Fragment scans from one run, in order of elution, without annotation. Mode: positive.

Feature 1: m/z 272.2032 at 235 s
120.040 0.02
130.060 0.02
145.050 0.02
146.057 0.03
147.060 0.02
156.092 0.02
157.081 0.02
158.060 0.06
159.068 0.46
160.067 0.02
162.048 0.02
168.083 0.04
172.074 0.27
173.080 0.06
175.058 0.05
176.068 0.02
180.074 0.02
184.074 0.33
185.077 0.12
186.087 0.11
188.071 0.04
198.088 0.05
254.126 0.02
270.185 0.38
272.199 1.00

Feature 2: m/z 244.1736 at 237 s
159.068 0.64
160.072 0.08
172.075 0.24
173.082 0.04
185.082 0.02
244.170 1.00

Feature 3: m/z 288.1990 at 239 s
119.073 0.02
146.062 0.03
147.067 0.04
156.083 0.03
158.058 0.10
159.065 0.24
160.072 0.14
162.055 0.03
172.076 0.05
175.064 0.18
176.066 0.05
183.066 0.05
184.074 0.15
186.061 0.14
188.067 0.08
189.074 0.05
196.075 0.03
198.092 0.10
199.090 0.02
200.096 0.03
201.079 0.05
216.099 0.03
228.138 0.02
240.139 0.03
255.153 0.02
268.174 0.03
286.179 0.27
288.196 1.00

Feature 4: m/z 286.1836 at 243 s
116.051 0.08
146.057 0.07
147.071 0.09
158.060 0.29
159.069 1.00
160.075 0.15
162.053 0.30
171.067 0.08
172.074 0.34
173.075 0.08
174.055 0.10
175.062 0.60
176.072 0.15
183.067 0.18
184.073 0.50
185.073 0.08
186.069 0.07
187.056 0.09
188.068 0.12
189.080 0.11
198.090 0.36
199.096 0.10
200.093 0.06
202.089 0.08
212.103 0.15
242.148 0.06
268.166 0.07
270.184 0.10

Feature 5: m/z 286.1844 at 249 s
130.066 0.08
132.042 0.07
146.057 0.09
147.063 0.07
156.080 0.05
158.059 0.16
159.066 0.80
160.072 0.11
162.056 0.09
166.064 0.05
172.075 0.34
175.061 0.53
176.066 0.17
183.066 0.16
184.073 0.69
185.077 0.10
186.078 0.15
188.073 0.13
198.087 0.51
199.092 0.09
202.080 0.05
212.102 0.10
216.108 0.05
226.120 0.10
227.124 0.06
240.138 0.10
268.173 0.06
286.181 1.00

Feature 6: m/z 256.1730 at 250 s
127.089 0.10
130.066 0.06
146.056 0.15
147.060 0.14
159.065 0.36
160.066 0.12
167.117 0.12
168.079 0.11
169.076 0.10
172.071 0.38
174.055 0.11
175.060 0.90
176.065 0.10
183.062 0.08
184.074 0.30
185.080 0.11
186.057 1.00
187.056 0.09
188.071 0.12
189.071 0.14
198.091 0.19
199.103 0.08
200.068 0.22
202.082 0.12
210.088 0.07
237.057 0.09
243.061 0.11

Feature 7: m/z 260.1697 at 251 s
146.059 0.05
147.068 0.09
175.063 0.47
176.067 0.06
188.070 0.08
189.076 0.02
260.166 1.00

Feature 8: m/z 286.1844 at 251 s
144.049 0.04
156.081 0.03
158.056 0.12
159.067 0.51
160.069 0.07
162.053 0.15
172.077 0.17
174.057 0.08
175.063 0.28
176.066 0.07
183.067 0.09
184.075 0.31
185.083 0.17
186.076 0.13
188.069 0.08
196.070 0.05
198.089 0.49
199.094 0.10
210.085 0.04
212.103 0.05
214.123 0.05
226.120 0.06
240.136 0.09
254.153 0.04
268.170 0.04
270.183 0.06
284.204 0.06
286.181 1.00

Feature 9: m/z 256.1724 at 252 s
130.064 0.10
142.064 0.07
146.058 0.27
147.067 0.15
158.048 0.07
159.067 0.14
160.074 0.13
162.063 0.07
170.089 0.05
172.073 0.26
174.052 0.10
175.060 1.00
184.074 0.31
185.081 0.06
186.054 0.90
188.069 0.20
189.070 0.04
190.079 0.05
198.088 0.05
199.058 0.07
200.076 0.14
201.073 0.05
202.085 0.19
209.073 0.05
210.074 0.06
214.080 0.05
215.154 0.07
242.138 0.08

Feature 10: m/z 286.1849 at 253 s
144.044 0.04
146.058 0.10
158.058 0.12
159.068 0.47
160.069 0.05
162.054 0.21
171.067 0.03
172.076 0.17
174.055 0.06
175.060 0.22
176.072 0.06
183.067 0.09
184.076 0.29
185.085 0.07
186.061 0.09
188.072 0.12
198.091 0.37
199.094 0.13
200.075 0.08
201.078 0.05
202.086 0.06
212.104 0.10
214.115 0.03
224.108 0.04
226.118 0.05
240.139 0.07
254.154 0.03
286.181 1.00

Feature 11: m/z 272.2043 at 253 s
130.067 0.02
145.073 0.02
159.067 0.45
160.073 0.06
162.049 0.01
168.080 0.04
170.061 0.02
172.076 0.15
173.085 0.03
175.063 0.04
184.075 0.27
185.081 0.15
186.087 0.13
188.071 0.03
198.089 0.02
270.186 0.39
272.200 1.00

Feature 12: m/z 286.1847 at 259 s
130.062 0.05
144.042 0.06
145.050 0.06
146.058 0.16
158.060 0.23
159.066 1.00
160.071 0.21
162.055 0.29
172.075 0.38
173.081 0.07
174.055 0.11
175.060 0.43
176.070 0.14
183.069 0.22
184.076 0.74
185.082 0.17
186.079 0.19
188.069 0.18
198.091 0.53
199.097 0.08
200.096 0.07
202.087 0.09
212.106 0.13
214.118 0.05
226.116 0.09
240.136 0.11
270.182 0.09
284.198 0.07

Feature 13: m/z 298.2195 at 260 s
145.050 0.09
146.058 0.07
156.147 0.06
158.053 0.09
159.067 0.35
160.074 0.17
171.071 0.10
172.076 0.34
173.084 0.13
175.062 0.05
184.073 0.13
185.090 0.07
188.072 0.06
197.085 0.06
210.098 0.06
211.097 0.07
212.098 0.11
226.117 0.07
228.134 0.07
254.126 0.05
257.236 0.08
260.074 0.05
296.200 0.30
298.221 1.00

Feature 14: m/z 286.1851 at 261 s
130.068 0.04
144.043 0.05
146.058 0.08
158.061 0.14
159.067 0.90
160.072 0.06
162.055 0.22
172.076 0.32
173.081 0.04
174.053 0.09
175.063 0.21
176.066 0.08
183.068 0.16
184.075 0.55
185.080 0.16
186.084 0.21
188.071 0.12
198.092 0.44
199.097 0.05
202.082 0.04
212.108 0.07
226.126 0.05
240.138 0.07
254.155 0.05
268.172 0.05
270.186 0.04
284.202 0.05
286.181 1.00

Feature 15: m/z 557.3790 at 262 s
159.060 0.03
162.060 0.03
169.135 0.05
196.058 0.04
202.083 0.05
244.146 0.05
268.161 0.03
270.185 1.00
271.186 0.21
272.198 0.69
273.200 0.07
276.145 0.03
284.189 0.04
286.182 0.49
287.179 0.10
288.188 0.28
290.206 0.04
300.193 0.05
329.131 0.04
373.159 0.04
475.045 0.04
497.121 0.03
497.576 0.04

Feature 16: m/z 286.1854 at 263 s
130.065 0.03
144.046 0.03
145.052 0.02
146.058 0.05
156.080 0.03
158.060 0.13
159.068 0.44
160.073 0.06
162.054 0.14
171.067 0.03
172.076 0.15
173.081 0.03
174.055 0.05
175.062 0.10
176.069 0.05
183.068 0.16
184.076 0.49
185.081 0.12
186.074 0.02
188.070 0.04
198.091 0.53
199.095 0.13
202.084 0.03
212.107 0.07
226.121 0.07
240.137 0.09
268.169 0.02
286.182 1.00

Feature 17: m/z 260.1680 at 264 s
93.055 0.03
146.063 0.11
147.065 0.19
148.070 0.04
174.052 0.11
175.062 1.00
176.068 0.22
178.069 0.03
186.054 0.42
187.056 0.12
188.068 0.19
189.075 0.10
201.086 0.03
258.149 0.18

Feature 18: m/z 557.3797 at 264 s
172.082 0.04
185.086 0.05
253.091 0.03
254.156 0.03
266.288 0.04
270.182 0.91
271.186 0.22
272.202 0.88
273.204 0.13
286.177 1.00
287.188 0.27
288.195 0.32
289.194 0.06
290.195 0.03
319.933 0.03
360.185 0.03
413.211 0.04

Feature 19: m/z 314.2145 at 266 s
128.053 0.09
132.044 0.10
146.064 0.09
147.060 0.10
156.091 0.09
158.052 0.18
159.067 0.40
160.074 0.21
162.056 0.08
170.097 0.10
171.061 0.10
172.074 1.00
173.086 0.11
175.062 0.39
176.070 0.09
177.007 0.09
184.071 0.31
185.073 0.19
186.049 0.10
196.075 0.21
213.111 0.09
216.102 0.21
217.102 0.08
245.092 0.19
260.053 0.12
296.202 0.12
297.196 0.11
312.196 0.17

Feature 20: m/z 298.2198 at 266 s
144.046 0.09
145.111 0.06
158.056 0.10
158.136 0.06
158.915 0.13
159.068 0.87
160.081 0.19
172.076 1.00
173.079 0.36
174.080 0.07
175.054 0.06
176.065 0.06
184.075 0.34
186.075 0.09
197.080 0.11
198.092 0.21
199.094 0.07
209.091 0.08
210.088 0.17
214.122 0.13
224.108 0.08
226.113 0.12
227.130 0.07
229.020 0.09
254.156 0.08
296.202 0.27

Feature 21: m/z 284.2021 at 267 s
115.058 0.09
130.062 0.12
131.042 0.10
132.049 0.19
146.057 0.33
158.063 0.23
159.067 0.77
160.067 0.15
162.054 0.15
172.072 0.66
174.060 0.17
175.064 0.58
176.068 0.13
183.069 0.22
184.074 1.00
185.081 0.14
186.056 0.88
188.069 0.51
189.070 0.16
198.091 0.58
199.067 0.18
212.106 0.19
216.089 0.10
226.135 0.12
240.141 0.25
244.165 0.11
268.170 0.11
284.199 0.49

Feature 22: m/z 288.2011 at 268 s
144.046 0.05
146.058 0.09
147.065 0.04
158.059 0.13
159.066 1.00
160.068 0.11
162.052 0.28
163.056 0.05
172.075 0.30
173.078 0.06
175.062 0.44
176.068 0.12
184.075 0.05
186.088 0.34
187.090 0.04
188.070 0.15
189.076 0.04
214.120 0.04
270.184 0.07
286.181 0.29

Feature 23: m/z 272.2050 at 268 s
130.065 0.01
147.067 0.01
158.057 0.02
159.068 0.40
160.069 0.04
168.079 0.03
172.074 0.24
173.080 0.04
175.062 0.07
184.074 0.28
185.081 0.16
186.088 0.08
188.070 0.02
198.091 0.02
270.186 0.43
272.201 1.00

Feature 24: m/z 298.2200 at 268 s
103.055 0.02
119.085 0.02
130.062 0.03
158.062 0.02
159.066 0.41
160.068 0.07
172.077 0.23
173.083 0.05
175.062 0.06
176.072 0.02
183.054 0.02
184.074 0.08
185.073 0.03
186.087 0.05
188.108 0.02
197.089 0.02
198.089 0.11
200.112 0.02
202.100 0.02
210.088 0.04
212.107 0.06
216.099 0.02
225.121 0.02
238.128 0.02
252.249 0.02
254.156 0.02
296.198 0.10
298.216 1.00

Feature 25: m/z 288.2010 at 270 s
146.059 0.04
147.068 0.02
158.059 0.02
159.068 0.34
160.070 0.03
162.054 0.09
172.077 0.07
173.081 0.01
175.062 0.16
176.067 0.02
186.089 0.12
187.096 0.02
188.071 0.06
200.106 0.02
202.085 0.02
214.120 0.01
242.158 0.01
270.187 0.02
286.181 0.10
288.197 1.00

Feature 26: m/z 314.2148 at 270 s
146.060 0.16
147.130 0.06
158.059 0.16
159.067 0.67
159.994 0.06
160.068 0.18
162.051 0.14
172.079 0.27
173.082 0.06
175.063 0.11
176.072 0.07
177.059 0.05
184.076 0.29
185.084 0.07
186.062 0.08
198.082 0.06
200.102 0.08
202.086 0.17
216.103 0.07
221.122 0.07
225.121 0.08
226.124 0.05
230.122 0.12
268.147 0.06
296.195 0.06
296.324 0.08
311.035 0.06
314.212 1.00

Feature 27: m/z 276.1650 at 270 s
146.064 0.05
147.066 0.07
159.066 0.10
160.071 0.15
161.071 0.06
172.077 0.06
173.081 0.10
175.062 0.54
176.066 0.06
188.071 0.13
189.075 0.05
273.203 0.52
274.190 1.00
276.166 0.03

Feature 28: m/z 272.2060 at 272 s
159.069 0.57
160.073 0.06
172.077 0.23
173.081 0.05
175.064 0.02
184.076 0.16
185.082 0.07
186.089 0.04
270.187 0.17
272.203 1.00

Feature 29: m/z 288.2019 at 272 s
144.044 0.02
158.060 0.03
159.069 0.37
160.071 0.03
162.054 0.09
172.076 0.09
173.082 0.02
175.063 0.04
176.068 0.01
186.090 0.11
187.093 0.01
188.071 0.01
200.105 0.02
270.186 0.02
286.182 0.02
288.199 1.00

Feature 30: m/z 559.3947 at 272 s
159.066 0.04
270.183 0.30
271.189 0.06
272.201 1.00
273.205 0.16
274.208 0.03
288.196 0.74
289.200 0.12

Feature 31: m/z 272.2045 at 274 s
104.050 0.02
145.054 0.01
146.058 0.01
147.068 0.04
159.067 0.37
160.071 0.03
168.079 0.03
169.085 0.02
172.077 0.15
173.078 0.03
174.052 0.02
175.062 0.17
176.068 0.04
184.076 0.21
185.081 0.12
186.083 0.05
188.069 0.05
198.089 0.02
200.096 0.03
270.187 0.22
272.202 1.00

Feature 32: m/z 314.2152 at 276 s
146.060 0.05
158.060 0.22
159.067 0.63
160.073 0.10
162.054 0.12
172.077 0.43
173.079 0.16
174.057 0.06
175.060 0.18
176.072 0.10
183.067 0.10
184.077 0.25
185.081 0.06
186.086 0.08
188.070 0.09
196.079 0.05
197.081 0.04
198.092 0.11
199.101 0.04
200.106 0.06
202.084 0.07
210.094 0.08
212.105 0.09
216.102 0.08
226.120 0.04
245.103 0.04
296.198 0.14
314.211 1.00

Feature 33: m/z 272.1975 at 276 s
107.086 0.05
132.044 0.04
146.061 0.08
155.114 0.04
158.064 0.04
159.069 0.52
160.076 0.17
172.074 0.25
173.077 0.07
175.062 0.50
176.067 0.09
184.073 0.33
185.082 0.18
186.057 0.27
187.060 0.07
188.071 0.17
189.070 0.07
190.080 0.04
191.974 0.04
198.093 0.04
200.064 0.05
202.085 0.10
226.107 0.05
228.134 0.03
240.139 0.04
270.183 0.31
270.319 0.03
272.197 1.00

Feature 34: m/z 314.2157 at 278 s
146.063 0.04
158.061 0.10
159.066 0.43
160.074 0.08
162.056 0.19
163.056 0.05
172.075 0.29
173.080 0.10
174.057 0.08
175.064 0.21
176.069 0.08
183.062 0.07
184.073 0.15
185.081 0.08
186.091 0.10
188.069 0.09
196.073 0.04
198.092 0.10
199.103 0.04
200.098 0.05
202.085 0.13
210.093 0.05
212.108 0.07
216.102 0.11
224.109 0.06
230.116 0.05
296.199 0.08
314.212 1.00

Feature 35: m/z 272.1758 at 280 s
103.055 0.06
146.059 0.08
156.092 0.10
158.057 0.10
159.068 0.61
160.070 0.22
161.077 0.06
172.077 0.22
175.059 1.00
176.071 0.10
183.080 0.09
184.075 0.49
185.084 0.23
186.053 0.67
187.051 0.10
188.069 0.32
189.070 0.07
199.086 0.08
200.071 0.06
201.078 0.06
202.074 0.10
247.093 0.07
266.154 0.11
270.193 0.41

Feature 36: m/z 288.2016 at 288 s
146.060 0.03
147.067 0.05
175.063 0.38
176.067 0.04
186.054 0.04
188.070 0.09
189.076 0.02
286.182 0.07
288.198 1.00

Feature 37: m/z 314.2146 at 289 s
146.111 0.03
147.064 0.04
158.059 0.04
159.068 0.24
160.068 0.07
162.057 0.03
171.072 0.03
172.075 0.15
173.078 0.03
174.052 0.04
175.063 0.29
176.072 0.05
177.046 0.04
183.068 0.04
184.075 0.12
186.065 0.04
188.068 0.07
196.084 0.03
198.092 0.15
199.095 0.04
201.078 0.03
202.082 0.07
210.090 0.04
212.105 0.03
228.137 0.03
296.205 0.03
312.230 0.11
314.212 1.00

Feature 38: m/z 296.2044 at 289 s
102.971 0.08
120.047 0.06
144.046 0.14
156.082 0.06
158.063 0.18
159.070 0.57
160.079 0.06
167.077 0.07
172.076 1.00
173.074 0.06
175.054 0.06
182.098 0.06
183.067 0.22
184.075 0.61
185.080 0.05
189.035 0.06
196.082 0.07
197.081 0.16
198.090 0.08
199.092 0.08
210.090 0.53
211.097 0.21
212.111 0.10
213.102 0.06
224.105 0.10
226.118 0.15
257.163 0.06
296.203 0.98

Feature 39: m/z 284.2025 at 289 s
146.059 0.12
147.070 0.03
159.067 0.04
174.054 0.08
175.062 0.43
184.074 0.04
186.055 1.00
187.052 0.06
188.071 0.19
189.071 0.03
200.075 0.05
201.079 0.10
202.088 0.10

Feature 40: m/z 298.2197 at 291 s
100.043 0.07
142.003 0.06
146.064 0.06
147.060 0.09
158.185 0.07
159.068 1.00
160.070 0.12
162.064 0.08
172.078 0.36
173.080 0.26
175.056 0.31
184.075 0.96
185.085 0.39
186.090 0.40
188.069 0.11
189.079 0.10
196.075 0.12
197.067 0.08
198.093 0.14
199.104 0.07
200.080 0.11
202.083 0.07
210.085 0.08
214.094 0.12
217.075 0.07
230.121 0.07
278.044 0.08
296.205 0.18

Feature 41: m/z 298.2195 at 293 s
104.047 0.03
158.057 0.02
159.067 0.47
160.077 0.06
162.056 0.03
168.079 0.03
169.079 0.03
170.130 0.02
172.077 0.22
173.081 0.06
174.052 0.07
175.064 0.03
176.067 0.02
182.089 0.02
183.070 0.03
184.074 0.39
184.188 0.03
185.080 0.14
186.084 0.10
194.081 0.02
196.075 0.02
198.091 0.04
200.096 0.02
210.087 0.03
228.136 0.03
257.715 0.03
296.201 0.08
298.216 1.00

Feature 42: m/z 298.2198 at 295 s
117.056 0.02
155.074 0.03
156.929 0.02
158.061 0.03
159.067 0.42
160.075 0.03
168.078 0.09
169.085 0.02
170.064 0.02
172.077 0.29
173.080 0.03
175.057 0.02
176.068 0.02
183.065 0.06
184.075 0.48
185.083 0.21
186.087 0.05
195.095 0.02
196.070 0.02
198.092 0.03
210.089 0.07
211.098 0.07
212.108 0.04
214.129 0.03
225.121 0.02
250.078 0.02
296.198 0.21
298.216 1.00

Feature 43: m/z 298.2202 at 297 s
130.067 0.01
144.039 0.02
145.050 0.03
158.059 0.03
159.068 0.37
160.072 0.03
168.080 0.03
172.076 0.24
173.085 0.06
184.076 0.38
185.082 0.15
186.092 0.09
196.071 0.02
198.092 0.04
200.106 0.02
296.196 0.02
298.219 1.00

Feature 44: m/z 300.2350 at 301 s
159.067 0.28
160.071 0.03
161.082 0.02
172.076 0.16
173.081 0.05
184.076 0.25
185.081 0.11
186.088 0.05
198.092 0.03
200.073 0.02
270.185 0.02
298.217 0.53
300.232 1.00

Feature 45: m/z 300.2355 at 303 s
159.067 0.26
160.075 0.04
168.080 0.06
172.074 0.19
184.075 0.33
185.083 0.21
186.090 0.05
298.216 0.96
300.232 1.00

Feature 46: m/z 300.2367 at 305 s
159.068 0.30
160.071 0.04
168.079 0.02
172.075 0.16
173.081 0.05
184.075 0.21
185.082 0.08
186.089 0.05
198.089 0.02
199.095 0.01
298.218 0.41
300.233 1.00

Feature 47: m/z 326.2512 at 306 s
95.082 0.03
102.093 0.03
146.026 0.04
158.057 0.03
159.068 0.17
160.075 0.12
170.064 0.03
172.074 0.32
173.078 0.04
183.064 0.04
184.076 0.16
185.082 0.10
186.095 0.10
190.035 0.08
191.039 0.05
196.075 0.05
197.085 0.04
198.091 0.23
199.097 0.08
204.054 0.03
210.092 0.03
211.088 0.03
212.108 0.03
225.102 0.04
254.157 0.03
267.278 0.03
324.228 0.45
326.249 1.00

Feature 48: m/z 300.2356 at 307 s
105.077 0.02
130.060 0.02
132.081 0.02
158.057 0.02
158.996 0.02
159.067 0.21
160.068 0.07
162.056 0.04
172.073 0.11
173.073 0.03
174.049 0.02
175.060 0.04
176.068 0.01
181.162 0.02
184.072 0.17
185.080 0.12
186.082 0.02
187.090 0.02
188.099 0.02
191.047 0.02
200.067 0.02
214.127 0.02
223.108 0.03
254.075 0.02
263.115 0.02
282.173 0.02
298.214 0.24
300.233 1.00

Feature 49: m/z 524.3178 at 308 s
134.990 0.08
135.116 0.12
145.019 0.10
153.126 0.33
171.133 0.13
185.017 0.14
197.085 0.12
209.083 0.09
211.128 0.83
221.103 0.08
245.042 0.18
263.043 0.10
263.119 0.08
265.052 0.08
268.081 0.10
288.114 0.08
315.151 0.10
318.123 0.08
332.144 0.09
349.128 0.10
356.096 0.10
357.188 1.00
370.136 0.08
377.283 0.08
381.257 0.92
382.276 0.09
397.234 0.11
409.166 0.18

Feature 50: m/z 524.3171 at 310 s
71.056 0.07
134.998 0.08
136.126 0.09
153.123 0.13
170.056 0.08
171.134 0.16
176.228 0.10
187.052 0.19
203.021 0.16
211.128 0.25
227.095 0.13
245.021 0.09
245.105 0.24
246.039 0.09
258.145 0.07
263.115 0.21
278.246 0.09
299.112 0.11
329.154 0.12
357.186 1.00
363.255 0.09
379.243 0.18
381.259 0.71
382.256 0.08
391.160 0.12
409.178 0.10
415.239 0.20
420.277 0.08

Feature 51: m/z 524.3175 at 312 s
71.050 0.08
85.028 0.08
135.124 0.07
153.017 0.08
153.125 0.25
154.123 0.09
158.996 0.19
169.043 0.11
211.129 0.57
212.159 0.09
225.083 0.10
228.105 0.08
229.146 0.08
245.034 0.12
255.255 0.07
263.047 0.12
266.174 0.09
297.934 0.08
326.304 0.07
335.125 0.11
341.137 0.07
347.132 0.19
355.195 0.07
357.186 0.56
381.259 1.00
409.173 0.09
415.240 0.23
434.256 0.08

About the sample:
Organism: Pseudomonas aeruginosa
Mass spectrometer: microTOF LC
Preparation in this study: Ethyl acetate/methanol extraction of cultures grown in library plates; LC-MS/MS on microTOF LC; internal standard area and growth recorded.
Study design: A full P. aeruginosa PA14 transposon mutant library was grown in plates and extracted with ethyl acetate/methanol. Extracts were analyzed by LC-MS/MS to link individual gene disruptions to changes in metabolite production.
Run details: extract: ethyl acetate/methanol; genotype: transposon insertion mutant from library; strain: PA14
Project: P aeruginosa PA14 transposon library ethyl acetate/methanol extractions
